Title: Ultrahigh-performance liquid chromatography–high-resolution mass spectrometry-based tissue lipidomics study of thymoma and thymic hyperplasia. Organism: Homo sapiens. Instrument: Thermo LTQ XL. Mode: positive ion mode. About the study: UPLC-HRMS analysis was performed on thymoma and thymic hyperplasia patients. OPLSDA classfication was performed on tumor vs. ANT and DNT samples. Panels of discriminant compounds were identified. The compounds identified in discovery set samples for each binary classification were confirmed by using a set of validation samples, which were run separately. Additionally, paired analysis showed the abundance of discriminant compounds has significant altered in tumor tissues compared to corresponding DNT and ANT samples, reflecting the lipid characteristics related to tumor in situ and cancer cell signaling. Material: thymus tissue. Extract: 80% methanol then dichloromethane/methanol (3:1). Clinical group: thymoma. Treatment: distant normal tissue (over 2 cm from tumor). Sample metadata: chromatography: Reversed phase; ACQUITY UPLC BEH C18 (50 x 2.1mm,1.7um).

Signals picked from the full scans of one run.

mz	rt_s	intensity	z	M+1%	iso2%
664.454	544	4.1e3	-	-	-
339.335	544	4.0e3	-	-	-
663.574	545	5.1e3	-	-	-
603.501	545	5.0e3	-	-	-
194.060	545	4.7e3	-	-	-
786.556	546	1.2e4	-	-	-
200.083	546	9.8e3	-	-	-
582.592	546	5.9e3	-	-	-
237.112	546	4.6e3	-	-	-
1047.795	546	4.6e3	-	-	-
172.064	546	4.3e3	-	-	-
710.518	546	5.7e3	-	-	-
796.620	547	3.8e4	1	54	13
265.196	547	4.4e3	-	-	-
823.638	548	5.6e3	-	-	-
1046.792	548	5.2e3	-	-	-
429.385	548	4.8e3	-	-	-
384.334	549	1.6e4	1	38	-
429.392	549	1.1e4	-	-	-
875.574	549	4.6e3	-	-	-
268.077	549	4.5e3	-	-	-
193.974	549	3.9e3	-	-	-
786.576	550	2.9e4	-	-	-
384.336	550	1.8e4	1	35	-
429.478	550	5.5e3	-	-	-
772.584	550	5.0e3	-	-	-
822.635	551	1.1e4	-	-	-
802.571	553	5.9e3	-	-	-
200.076	553	5.3e3	-	-	-
888.646	553	4.5e3	-	-	-
748.530	553	3.8e3	-	-	-
432.238	554	3.9e3	-	-	-
552.534	555	2.2e4	1	36	-
787.571	555	1.0e4	-	-	-
735.590	556	6.5e3	-	-	-
786.692	556	5.9e3	1	47	-
786.506	556	5.2e3	-	-	-
385.360	557	4.8e3	-	-	-
714.543	558	3.4e4	1	40	-
198.208	558	1.5e4	-	-	-
523.599	558	1.1e4	-	-	-
787.643	558	1.1e4	-	-	-
786.654	558	1.1e4	-	-	-
760.608	558	9.2e3	-	-	-
230.176	558	5.4e3	-	-	-
166.086	558	5.3e3	-	-	-
813.542	558	4.8e3	-	-	-
198.127	558	3.8e3	-	-	-
540.534	559	2.3e4	-	-	-
771.573	559	1.6e4	-	-	-
712.232	559	9.2e3	1	66	38
675.675	559	8.4e3	-	-	-
780.634	559	6.9e3	-	-	-
339.333	559	5.2e3	-	-	-
603.507	559	5.1e3	-	-	-
789.667	560	1.2e4	-	-	-
761.610	560	8.7e3	-	-	-
774.542	560	6.7e3	-	-	-
384.371	560	6.6e3	-	-	-
429.486	560	6.4e3	-	-	-
428.384	560	5.0e3	-	-	-
966.339	560	4.8e3	-	-	-
445.399	560	4.4e3	-	-	-
618.459	560	4.1e3	-	-	-
915.612	560	4.0e3	-	-	-
744.617	561	8.9e3	-	-	-
813.663	561	4.9e3	-	-	-
786.701	561	4.4e3	-	-	-
860.520	561	3.8e3	-	-	-
151.061	562	4.1e3	-	-	-
522.596	563	3.5e4	-	-	-
429.370	563	6.5e3	-	-	-
914.611	563	6.4e3	-	-	-
603.513	563	6.1e3	-	-	-
187.047	563	5.2e3	-	-	-
770.584	563	3.9e3	-	-	-
835.600	564	6.3e3	-	-	-
603.498	564	5.3e3	-	-	-
763.603	564	4.4e3	-	-	-
768.689	565	1.4e4	-	-	-
203.157	565	4.3e3	-	-	-
838.631	566	5.8e4	1	39	16
745.619	566	3.1e4	-	-	-
766.535	566	7.7e3	1	59	-
812.679	566	6.9e3	-	-	-
779.577	567	1.7e4	1	26	-
812.590	567	1.5e4	1	45	-
834.597	567	1.2e4	-	-	-
200.079	567	1.2e4	-	-	-
273.494	567	6.6e3	-	-	-
429.474	567	6.5e3	-	-	-
800.305	567	6.2e3	-	-	-
790.585	567	5.3e3	-	-	-
168.123	567	5.2e3	-	-	-
966.312	567	4.9e3	-	-	-
603.521	567	4.3e3	-	-	-
877.546	567	4.2e3	-	-	-
338.332	568	1.2e4	-	-	-
814.641	568	1.0e4	-	-	-
385.342	568	5.5e3	-	-	-
817.576	568	5.4e3	-	-	-
428.391	568	4.2e3	-	-	-
721.681	568	4.0e3	-	-	-
914.661	568	3.9e3	-	-	-
828.503	569	4.9e3	-	-	-
191.086	569	4.0e3	-	-	-
200.076	570	8.6e3	-	-	-
744.608	570	7.8e3	-	-	-
380.316	570	4.1e3	-	-	-
428.336	571	1.0e4	-	-	-
812.569	571	6.3e3	-	-	-
797.650	571	6.2e3	-	-	-
338.326	571	5.9e3	-	-	-
152.070	571	5.9e3	-	-	-
603.507	571	5.7e3	-	-	-
604.515	571	4.7e3	-	-	-
605.502	571	3.9e3	-	-	-
384.338	572	1.8e4	-	-	-
816.573	572	9.1e3	-	-	-
760.608	572	6.5e3	-	-	-
338.321	572	5.3e3	-	-	-
283.019	572	5.2e3	-	-	-
721.644	572	4.8e3	-	-	-
676.680	572	4.6e3	-	-	-
429.432	572	4.3e3	-	-	-
174.055	572	4.0e3	-	-	-
198.205	572	1.2e4	-	-	-
824.613	572	1.0e4	1	67	-
171.992	573	6.0e3	-	-	-
760.561	574	4.4e3	-	-	-
786.680	574	4.0e3	-	-	-
200.082	576	9.0e3	-	-	-
429.447	576	5.0e3	-	-	-
171.067	576	4.5e3	-	-	-
429.374	577	4.4e3	-	-	-
611.188	577	4.2e3	1	54	-
746.641	578	5.0e3	-	-	-
429.434	580	6.0e3	-	-	-
384.935	580	4.9e3	-	-	-
466.497	582	1.9e4	1	28	-
603.499	582	3.9e3	-	-	-
768.601	583	4.0e3	1	57	-
384.382	583	3.8e3	-	-	-
116.081	584	6.4e3	-	-	-
437.344	585	7.0e3	-	-	-
662.571	585	6.8e3	1	50	-
442.399	585	4.5e3	-	-	-
800.316	585	4.3e3	-	-	-
754.574	586	1.6e4	-	-	-
119.089	586	4.0e3	-	-	-
755.577	589	7.4e3	-	-	-
429.449	589	4.7e3	-	-	-
144.102	590	6.0e3	-	-	-
460.268	590	4.4e3	-	-	-
822.635	591	1.9e4	-	-	-
584.523	591	1.3e4	1	38	-
125.071	591	5.1e3	-	-	-
660.555	593	1.0e4	-	-	-
612.554	593	8.4e3	1	32	-
225.149	593	7.5e3	-	-	-
429.442	593	6.9e3	-	-	-
524.539	593	5.4e3	-	-	-
429.392	594	1.1e4	1	21	-
823.638	594	1.0e4	1	29	-
131.118	594	4.3e3	-	-	-
596.596	594	4.1e3	-	-	-
384.335	595	1.4e4	1	39	-
740.557	595	4.4e3	-	-	-
676.526	598	1.4e4	1	40	-
385.338	598	6.6e3	-	-	-
792.549	598	4.6e3	-	-	-
675.682	598	4.3e3	-	-	-
100.112	599	6.4e3	-	-	-
720.609	599	5.4e3	-	-	-
572.441	600	1.1e4	-	-	-
415.389	600	7.7e3	-	-	-
429.368	600	6.1e3	-	-	-
788.552	600	5.6e3	-	-	-
265.196	600	4.8e3	-	-	-
766.535	600	3.8e3	-	-	-
767.686	601	3.1e4	-	-	-
198.210	601	1.3e4	-	-	-
200.083	601	8.7e3	-	-	-
796.586	601	8.6e3	-	-	-
401.409	601	5.4e3	-	-	-
428.384	601	5.1e3	-	-	-
734.545	601	5.0e3	-	-	-
385.359	601	4.6e3	-	-	-
800.322	602	4.6e3	-	-	-
384.372	603	9.3e3	-	-	-
429.378	603	4.7e3	-	-	-
812.545	603	4.1e3	-	-	-
752.460	603	4.1e3	-	-	-
384.356	604	1.9e4	-	-	-
687.204	604	8.1e3	-	-	-
752.621	604	7.1e3	-	-	-
752.497	604	7.1e3	1	50	-
752.611	604	7.1e3	1	56	-
384.367	604	7.1e3	-	-	-
384.320	604	7.1e3	-	-	-
752.507	604	6.1e3	1	59	-
166.086	604	4.6e3	-	-	-
703.566	604	4.5e3	-	-	-
198.213	605	1.2e4	-	-	-
753.588	605	1.0e4	-	-	-
753.599	605	7.7e3	-	-	-
849.654	605	5.3e3	-	-	-
956.499	605	4.3e3	-	-	-
800.614	606	2.3e4	1	50	21
774.539	606	1.8e4	1	59	-
200.080	606	8.8e3	-	-	-
836.510	606	7.9e3	-	-	-
429.372	606	6.2e3	-	-	-
841.638	606	4.4e3	-	-	-
355.368	606	4.2e3	-	-	-
732.589	606	4.0e3	-	-	-
198.124	606	3.9e3	-	-	-
178.037	606	3.9e3	-	-	-
550.555	608	2.6e4	1	35	-
755.567	608	2.4e4	-	-	-
848.650	608	9.9e3	-	-	-
734.550	608	5.5e3	-	-	-
339.335	608	4.9e3	-	-	-
865.648	608	4.6e3	-	-	-
188.142	608	4.1e3	-	-	-
702.578	608	4.1e3	-	-	-
749.615	608	3.8e3	-	-	-
752.592	609	1.4e4	-	-	-
384.336	610	1.5e4	-	-	-
868.526	610	6.0e3	1	65	-
778.594	610	4.9e3	-	-	-
338.334	611	1.1e4	-	-	-
383.335	611	4.9e3	-	-	-
573.445	611	4.0e3	-	-	-
384.338	612	1.8e4	-	-	-
280.264	612	4.5e3	-	-	-
732.553	613	1.3e4	1	27	-
783.571	613	4.9e3	-	-	-
384.322	614	6.9e3	-	-	-
429.387	614	4.8e3	-	-	-
115.086	614	4.3e3	-	-	-
200.085	615	8.1e3	-	-	-
429.425	615	4.5e3	-	-	-
686.206	617	8.3e3	-	-	-
152.070	617	6.4e3	-	-	-
151.061	617	3.9e3	-	-	-
200.079	618	7.3e3	-	-	-
774.624	618	5.9e3	-	-	-
384.371	618	5.6e3	-	-	-
471.414	618	4.4e3	-	-	-
840.573	618	4.0e3	-	-	-
198.212	619	1.1e4	-	-	-
640.577	619	5.8e3	-	-	-
232.050	620	4.3e3	-	-	-
432.237	620	4.0e3	-	-	-
781.604	620	4.0e3	1	77	-
615.495	621	3.1e4	1	36	-
631.469	621	2.5e4	1	39	-
200.076	621	6.3e3	-	-	-
812.638	621	5.7e3	-	-	-
788.552	621	4.4e3	-	-	-
428.391	621	4.0e3	-	-	-
804.589	622	4.6e3	1	55	-
998.834	622	4.6e3	-	-	-
800.304	622	3.9e3	-	-	-
384.372	625	5.0e3	-	-	-
429.367	625	4.0e3	-	-	-
429.448	625	3.8e3	-	-	-
200.081	626	7.5e3	-	-	-
663.476	626	3.9e3	-	-	-
685.212	628	4.1e3	-	-	-
657.484	631	2.3e4	1	36	-
109.076	631	5.5e3	-	-	-
704.560	632	6.1e3	-	-	-
641.510	633	2.8e4	1	30	-
636.582	633	3.8e3	-	-	-
638.560	634	2.0e4	-	-	-
755.577	634	1.2e4	-	-	-
429.426	634	4.1e3	-	-	-
1024.852	636	4.0e3	-	-	-
428.384	636	4.0e3	-	-	-
780.589	638	8.5e3	-	-	-
123.091	638	5.7e3	-	-	-
384.330	638	5.3e3	-	-	-
824.651	638	4.5e3	-	-	-
212.149	638	4.0e3	-	-	-
754.574	639	2.7e4	-	-	-
429.391	639	8.9e3	-	-	-
548.541	639	6.7e3	-	-	-
588.531	639	5.0e3	-	-	-
751.544	640	5.1e3	-	-	-
445.399	640	3.8e3	-	-	-
765.608	641	2.1e4	1	15	-
611.607	641	1.8e4	1	34	-
762.577	641	1.6e4	1	51	-
728.534	641	8.2e3	-	-	-
422.310	641	4.3e3	-	-	-
231.117	641	3.8e3	-	-	-
766.573	642	8.2e3	1	51	-
784.582	642	8.2e3	1	64	-
429.440	642	7.1e3	-	-	-
949.888	642	4.8e3	1	90	-
772.575	643	6.6e3	-	-	-
780.574	643	3.9e3	-	-	-
190.653	643	3.8e3	-	-	-
750.540	645	1.1e4	-	-	-
762.551	645	6.2e3	1	49	-
769.692	645	5.4e3	-	-	-
273.494	645	4.8e3	-	-	-
256.264	645	4.3e3	-	-	-
548.538	646	8.5e3	-	-	-
443.422	646	6.1e3	-	-	-
800.319	646	4.8e3	-	-	-
762.637	647	1.8e4	1	35	36
198.208	647	1.4e4	-	-	-
384.331	647	1.0e4	-	-	-
338.333	647	9.2e3	-	-	-
762.541	647	6.6e3	-	-	-
762.558	647	6.6e3	-	-	-
762.657	647	6.6e3	1	50	-
789.576	647	5.4e3	-	-	-
762.672	647	5.3e3	-	-	-
966.234	647	4.4e3	-	-	-
384.357	648	2.0e4	1	25	-
384.336	648	1.8e4	-	-	-
762.629	648	1.5e4	1	40	41
429.416	648	1.2e4	-	-	-
572.441	648	9.5e3	-	-	-
763.631	648	7.7e3	1	51	-
762.569	649	1.6e4	1	40	-
429.393	649	1.2e4	1	25	-
759.664	649	7.9e3	-	-	-
759.612	649	5.9e3	-	-	-
759.673	649	5.8e3	-	-	-
172.133	649	5.2e3	-	-	-
750.548	649	5.2e3	-	-	-
190.105	650	4.0e3	-	-	-
745.566	651	5.2e3	-	-	-
676.677	651	4.0e3	-	-	-
788.706	651	4.0e3	-	-	-
788.553	652	1.0e4	1	60	-
788.685	652	7.1e3	-	-	-
966.210	652	5.3e3	-	-	-
429.367	652	4.8e3	-	-	-
864.645	653	2.1e4	1	64	22
338.328	653	7.0e3	-	-	-
788.521	653	5.5e3	-	-	-
339.333	653	4.5e3	-	-	-
826.570	653	4.0e3	-	-	-
338.323	654	5.6e3	-	-	-
429.426	655	8.2e3	-	-	-
788.596	657	2.8e4	1	36	-
788.585	657	2.7e4	1	37	-
384.337	657	1.6e4	1	32	-
197.157	657	6.7e3	-	-	-
788.706	657	6.5e3	-	-	-
354.336	657	4.0e3	-	-	-
811.709	657	3.9e3	-	-	-
788.646	658	2.4e4	1	51	16
592.565	658	2.2e4	1	40	-
200.083	658	9.3e3	-	-	-
788.721	658	5.6e3	-	-	-
231.971	658	4.5e3	-	-	-
904.586	658	4.4e3	-	-	-
788.753	658	4.1e3	-	-	-
872.566	658	4.0e3	-	-	-
384.369	659	4.8e3	-	-	-
789.688	659	4.4e3	-	-	-
734.604	661	6.0e3	-	-	-
618.581	661	5.9e3	-	-	-
788.514	661	5.2e3	-	-	-
198.124	661	4.1e3	-	-	-
788.539	662	5.0e3	-	-	-
198.210	663	1.1e4	-	-	-
142.026	663	5.5e3	-	-	-
788.741	663	3.9e3	-	-	-
799.638	663	3.8e3	-	-	-
429.392	664	1.3e4	-	-	-
638.560	665	7.1e3	-	-	-
787.671	665	4.8e3	-	-	-
788.658	666	9.9e3	1	80	-
787.658	666	8.7e3	-	-	-
798.635	667	8.4e3	-	-	-
384.363	667	7.6e3	-	-	-
429.443	667	6.1e3	-	-	-
384.370	667	5.3e3	-	-	-
473.394	667	5.3e3	-	-	-
200.086	668	6.3e3	-	-	-
792.563	668	3.9e3	-	-	-
187.047	670	4.6e3	-	-	-
644.596	671	8.0e3	1	40	-
863.852	672	9.9e3	-	-	-
429.448	672	6.8e3	-	-	-
338.323	672	3.9e3	-	-	-
788.564	672	3.9e3	-	-	-
429.415	673	1.2e4	-	-	-
429.367	673	5.2e3	-	-	-
273.494	673	3.8e3	-	-	-
779.577	674	2.3e4	1	18	-
797.601	674	4.1e3	-	-	-
